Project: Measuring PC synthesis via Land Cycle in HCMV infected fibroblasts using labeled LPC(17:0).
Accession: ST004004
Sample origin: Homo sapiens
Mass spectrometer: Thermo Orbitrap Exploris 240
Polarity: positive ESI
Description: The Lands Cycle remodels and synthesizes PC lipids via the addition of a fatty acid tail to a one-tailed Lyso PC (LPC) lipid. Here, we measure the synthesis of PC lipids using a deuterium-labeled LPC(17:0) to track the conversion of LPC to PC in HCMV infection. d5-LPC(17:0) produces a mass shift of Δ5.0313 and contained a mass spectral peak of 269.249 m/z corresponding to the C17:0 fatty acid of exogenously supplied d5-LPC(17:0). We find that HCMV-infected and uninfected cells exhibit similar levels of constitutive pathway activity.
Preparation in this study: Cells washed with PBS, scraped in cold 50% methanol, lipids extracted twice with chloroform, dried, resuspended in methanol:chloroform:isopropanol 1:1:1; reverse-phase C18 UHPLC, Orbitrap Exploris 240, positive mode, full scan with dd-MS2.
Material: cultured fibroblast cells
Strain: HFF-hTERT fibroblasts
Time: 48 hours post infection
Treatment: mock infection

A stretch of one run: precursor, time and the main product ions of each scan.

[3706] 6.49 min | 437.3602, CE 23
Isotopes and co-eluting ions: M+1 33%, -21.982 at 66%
345.999; 0.5 | 363.816; 0.6 | 437.360; 100.0

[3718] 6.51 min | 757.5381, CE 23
184.073; 17.5 | 202.066; 12.4 | 207.998; 76.4 | 239.095; 16.8 | 281.051; 25.9 | 299.062; 100.0 | 339.290; 20.0 | 355.070; 32.4 | 359.029; 31.4 | 415.036; 30.9 | 429.089; 57.9 | 503.107; 57.3 | 550.492; 24.0 | 699.542; 16.0

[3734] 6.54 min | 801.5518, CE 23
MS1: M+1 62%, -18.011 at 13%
184.073; 100.0 | 185.077; 5.9 | 219.174; 90.7 | 618.459; 8.5 | 742.448; 12.8

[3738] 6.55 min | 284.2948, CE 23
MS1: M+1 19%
284.295; 100.0

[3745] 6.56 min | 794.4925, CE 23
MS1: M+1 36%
184.073; 7.7 | 543.438; 7.0 | 667.430; 27.6 | 726.504; 100.0 | 727.505; 4.4

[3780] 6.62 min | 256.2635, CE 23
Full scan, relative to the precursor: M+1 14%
256.263; 100.0

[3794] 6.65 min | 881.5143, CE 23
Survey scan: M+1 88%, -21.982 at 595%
126.045; 0.7 | 184.074; 1.9 | 286.990; 18.0 | 525.189; 1.4 | 726.501; 1.5 | 727.506; 0.8 | 752.516; 1.3 | 753.523; 1.1 | 814.492; 0.9 | 881.513; 100.0

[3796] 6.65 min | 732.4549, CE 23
184.073; 100.0 | 185.077; 22.0 | 186.078; 6.7 | 732.454; 10.0

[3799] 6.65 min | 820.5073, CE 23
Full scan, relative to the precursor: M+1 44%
184.073; 5.7 | 569.454; 7.5 | 693.446; 28.5 | 752.519; 100.0 | 820.518; 8.2

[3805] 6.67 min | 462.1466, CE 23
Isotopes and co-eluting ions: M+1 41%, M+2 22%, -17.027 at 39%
57.989; 52.1 | 63.925; 53.2 | 92.015; 64.1 | 184.922; 54.2 | 202.066; 100.0 | 231.070; 64.8

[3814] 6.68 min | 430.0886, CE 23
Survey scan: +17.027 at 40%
73.047; 10.9 | 91.057; 10.2 | 149.045; 6.6 | 167.055; 6.7 | 341.018; 6.6 | 342.018; 21.4 | 359.028; 31.2 | 360.029; 100.0 | 361.026; 5.5 | 430.089; 67.7

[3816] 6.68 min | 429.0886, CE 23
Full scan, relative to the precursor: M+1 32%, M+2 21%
73.047; 9.7 | 91.057; 11.4 | 149.045; 4.8 | 167.056; 6.6 | 343.015; 19.5 | 359.029; 16.7 | 360.029; 15.1 | 361.026; 100.0

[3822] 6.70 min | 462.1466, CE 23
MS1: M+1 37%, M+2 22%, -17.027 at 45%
168.827; 57.0 | 183.839; 52.8 | 202.066; 100.0 | 414.772; 50.7

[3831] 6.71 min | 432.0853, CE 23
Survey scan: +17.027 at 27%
73.047; 13.7 | 91.057; 11.3 | 149.045; 5.6 | 167.055; 6.1 | 342.018; 5.8 | 343.015; 12.2 | 344.016; 27.7 | 360.029; 22.6 | 361.026; 41.0 | 362.026; 100.0 | 432.087; 86.7

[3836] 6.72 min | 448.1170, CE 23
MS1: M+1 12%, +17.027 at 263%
73.047; 16.4 | 91.057; 13.7 | 149.045; 7.1 | 167.056; 5.4 | 342.017; 7.6 | 343.015; 12.8 | 344.015; 26.9 | 359.029; 4.3 | 360.029; 24.3 | 361.026; 47.8 | 362.026; 100.0 | 432.087; 42.4

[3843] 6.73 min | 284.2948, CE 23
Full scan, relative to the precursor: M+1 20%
284.295; 100.0

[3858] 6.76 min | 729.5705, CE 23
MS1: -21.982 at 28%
184.073; 100.0 | 711.561; 16.7

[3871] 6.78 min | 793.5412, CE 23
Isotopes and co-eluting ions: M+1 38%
184.073; 19.7 | 542.491; 5.5 | 666.483; 49.2 | 725.556; 100.0 | 726.560; 4.6 | 793.550; 4.3

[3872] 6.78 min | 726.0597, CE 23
86.097; 8.2 | 542.490; 29.7 | 543.493; 7.8 | 666.483; 100.0 | 667.486; 39.0

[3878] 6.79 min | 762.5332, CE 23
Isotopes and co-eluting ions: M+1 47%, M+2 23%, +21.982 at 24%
184.073; 11.6 | 577.518; 100.0 | 578.522; 5.0 | 621.487; 76.2 | 622.490; 4.1

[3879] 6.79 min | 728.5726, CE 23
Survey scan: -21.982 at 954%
184.073; 100.0 | 545.501; 7.4 | 668.489; 9.8 | 669.494; 37.8 | 710.563; 78.5 | 711.561; 37.0 | 728.567; 27.6

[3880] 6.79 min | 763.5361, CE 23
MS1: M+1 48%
184.073; 11.9 | 577.519; 10.1 | 578.522; 100.0 | 621.489; 5.1 | 622.491; 80.1

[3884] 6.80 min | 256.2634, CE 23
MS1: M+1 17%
256.184; 0.6 | 256.263; 100.0

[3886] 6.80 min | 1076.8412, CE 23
542.490; 4.1 | 666.483; 32.0 | 667.487; 9.5 | 725.556; 100.0 | 726.560; 36.2 | 727.562; 4.7

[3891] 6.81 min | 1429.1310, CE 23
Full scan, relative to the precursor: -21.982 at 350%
542.490; 6.6 | 666.483; 39.5 | 667.486; 30.9 | 725.556; 100.0 | 726.560; 89.1 | 727.561; 7.3 | 1429.132; 14.5

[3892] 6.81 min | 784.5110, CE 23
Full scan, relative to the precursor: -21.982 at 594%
164.008; 5.3 | 184.073; 36.1 | 185.077; 4.7 | 207.998; 100.0 | 577.518; 23.6 | 599.501; 20.0 | 643.470; 16.5 | 667.487; 7.2 | 697.478; 9.0 | 726.560; 16.7 | 741.447; 12.1 | 784.504; 41.1

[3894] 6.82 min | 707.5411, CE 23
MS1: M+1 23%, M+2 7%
184.073; 100.0 | 185.077; 17.4 | 186.078; 5.0 | 707.540; 22.3

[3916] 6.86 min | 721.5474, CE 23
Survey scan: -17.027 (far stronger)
184.073; 100.0 | 185.077; 24.4 | 186.078; 15.2 | 721.548; 22.6

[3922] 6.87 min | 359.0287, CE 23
83.112; 18.4 | 153.136; 18.5 | 202.066; 41.2 | 213.835; 16.7 | 299.257; 17.3 | 341.018; 39.5 | 359.030; 100.0

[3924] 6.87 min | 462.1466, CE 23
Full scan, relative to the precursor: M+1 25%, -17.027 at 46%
59.494; 87.2 | 73.078; 98.7 | 82.571; 98.3 | 99.875; 93.7 | 134.789; 84.7 | 154.285; 81.6 | 163.095; 84.1 | 235.334; 82.4 | 348.570; 100.0 | 379.574; 96.4

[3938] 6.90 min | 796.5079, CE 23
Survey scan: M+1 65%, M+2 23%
184.073; 4.5 | 545.453; 5.7 | 669.446; 27.5 | 728.519; 100.0

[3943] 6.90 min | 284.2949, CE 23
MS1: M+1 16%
284.295; 100.0

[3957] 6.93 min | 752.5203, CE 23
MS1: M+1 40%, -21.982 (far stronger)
86.096; 10.3 | 146.982; 13.5 | 184.073; 6.1 | 547.471; 7.5 | 569.454; 58.2 | 569.507; 6.8 | 692.499; 5.6 | 693.442; 77.1 | 693.503; 13.7 | 752.515; 100.0

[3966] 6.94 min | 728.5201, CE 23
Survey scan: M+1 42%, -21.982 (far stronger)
86.096; 10.1 | 146.982; 22.7 | 184.073; 12.4 | 523.472; 10.5 | 545.455; 36.0 | 545.506; 6.2 | 668.498; 6.3 | 669.442; 73.4 | 669.502; 21.6 | 728.515; 100.0

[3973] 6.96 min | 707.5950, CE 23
184.073; 100.0 | 185.077; 15.2

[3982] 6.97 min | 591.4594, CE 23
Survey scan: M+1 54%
591.459; 100.0 | 591.526; 4.0

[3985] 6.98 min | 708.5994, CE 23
184.073; 100.0 | 185.077; 28.1 | 186.078; 12.9

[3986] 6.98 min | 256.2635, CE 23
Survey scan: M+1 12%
256.263; 100.0

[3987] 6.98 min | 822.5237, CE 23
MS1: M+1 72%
571.469; 7.0 | 695.462; 26.8 | 754.535; 100.0 | 755.539; 5.9

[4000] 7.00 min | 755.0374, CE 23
86.096; 14.5 | 146.982; 32.7 | 184.074; 4.4 | 549.487; 13.2 | 550.491; 4.2 | 571.469; 58.6 | 572.472; 19.1 | 695.462; 100.0 | 696.465; 41.5

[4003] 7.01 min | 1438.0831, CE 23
184.073; 100.0 | 705.591; 6.7 | 706.534; 29.3 | 732.553; 42.7 | 733.557; 11.1 | 1438.095; 32.2

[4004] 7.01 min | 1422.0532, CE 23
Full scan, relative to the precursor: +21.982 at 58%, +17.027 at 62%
184.073; 100.0 | 732.553; 99.7 | 733.558; 4.8 | 754.531; 4.3

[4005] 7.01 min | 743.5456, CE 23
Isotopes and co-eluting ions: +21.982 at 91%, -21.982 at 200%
184.073; 100.0 | 684.469; 10.3 | 743.541; 12.2

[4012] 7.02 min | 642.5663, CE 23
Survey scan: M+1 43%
102.128; 100.0 | 135.080; 76.9 | 222.868; 62.0 | 251.228; 64.8 | 259.935; 66.4 | 408.340; 54.5

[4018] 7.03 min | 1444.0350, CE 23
184.073; 8.1 | 571.469; 8.4 | 572.474; 5.3 | 695.462; 27.5 | 696.466; 19.6 | 754.535; 100.0 | 755.538; 90.4

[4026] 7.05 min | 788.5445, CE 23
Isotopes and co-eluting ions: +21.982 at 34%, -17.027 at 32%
184.073; 5.2 | 603.534; 100.0 | 604.538; 4.5 | 647.502; 8.0

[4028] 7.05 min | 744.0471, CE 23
184.073; 100.0

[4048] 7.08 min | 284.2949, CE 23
284.295; 100.0

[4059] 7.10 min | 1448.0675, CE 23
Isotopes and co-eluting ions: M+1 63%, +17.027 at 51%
184.073; 98.0 | 630.619; 4.6 | 732.553; 100.0 | 733.557; 9.3 | 758.566; 4.7

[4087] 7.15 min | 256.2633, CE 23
256.263; 100.0

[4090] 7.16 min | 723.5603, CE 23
95.086; 4.4 | 184.073; 62.9 | 185.077; 23.1 | 186.078; 17.3 | 359.258; 84.4 | 360.261; 100.0 | 364.261; 37.4 | 365.264; 28.2 | 582.496; 4.4 | 723.564; 20.5

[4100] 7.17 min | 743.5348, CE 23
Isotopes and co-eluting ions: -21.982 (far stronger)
86.096; 6.3 | 146.982; 18.2 | 184.073; 96.8 | 314.276; 4.0 | 538.491; 7.9 | 559.469; 6.6 | 560.473; 29.6 | 600.506; 9.8 | 601.510; 9.9 | 602.514; 43.1 | 683.462; 8.8 | 684.465; 63.5 | 701.451; 9.6 | 743.538; 100.0

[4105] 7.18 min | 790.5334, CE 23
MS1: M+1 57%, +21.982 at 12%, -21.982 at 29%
605.549; 45.6 | 649.518; 100.0 | 650.521; 4.7

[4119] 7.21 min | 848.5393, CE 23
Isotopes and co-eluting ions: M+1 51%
597.484; 9.1 | 721.477; 28.2 | 780.551; 100.0 | 781.552; 4.6

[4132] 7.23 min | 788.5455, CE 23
120.966; 5.5 | 164.008; 44.4 | 184.073; 25.2 | 603.534; 88.3 | 625.518; 10.7 | 647.500; 100.0 | 648.502; 5.1 | 665.512; 4.7 | 745.477; 75.4

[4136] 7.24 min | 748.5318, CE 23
184.073; 100.0 | 185.077; 21.8 | 186.078; 7.8 | 359.258; 10.2

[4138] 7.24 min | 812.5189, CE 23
120.966; 4.7 | 164.008; 10.8 | 184.073; 17.7 | 207.998; 100.0 | 341.305; 4.4 | 605.550; 23.1 | 627.533; 36.1 | 671.500; 38.5 | 725.509; 10.0 | 769.477; 32.0 | 812.527; 62.5

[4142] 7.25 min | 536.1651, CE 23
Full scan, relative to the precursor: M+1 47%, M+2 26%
149.045; 12.5 | 167.056; 8.0 | 221.084; 4.5 | 223.064; 5.5 | 239.095; 6.3 | 281.051; 26.4 | 299.062; 100.0 | 359.029; 12.5 | 415.036; 42.3 | 503.107; 36.2 | 519.138; 6.2

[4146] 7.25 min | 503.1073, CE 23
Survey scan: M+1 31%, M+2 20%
73.047; 4.9 | 91.057; 4.6 | 149.045; 24.3 | 167.055; 29.8 | 221.084; 7.2 | 239.095; 12.6 | 281.051; 23.5 | 299.062; 100.0 | 341.018; 5.4 | 344.976; 14.0 | 359.028; 22.0 | 415.036; 69.4 | 503.107; 15.2

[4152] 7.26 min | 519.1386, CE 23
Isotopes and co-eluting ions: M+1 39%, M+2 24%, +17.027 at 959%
91.057; 4.1 | 149.045; 17.7 | 167.055; 21.2 | 221.084; 4.5 | 223.064; 6.5 | 239.095; 7.6 | 281.051; 26.2 | 299.062; 100.0 | 344.976; 12.2 | 359.029; 13.8 | 415.037; 43.9
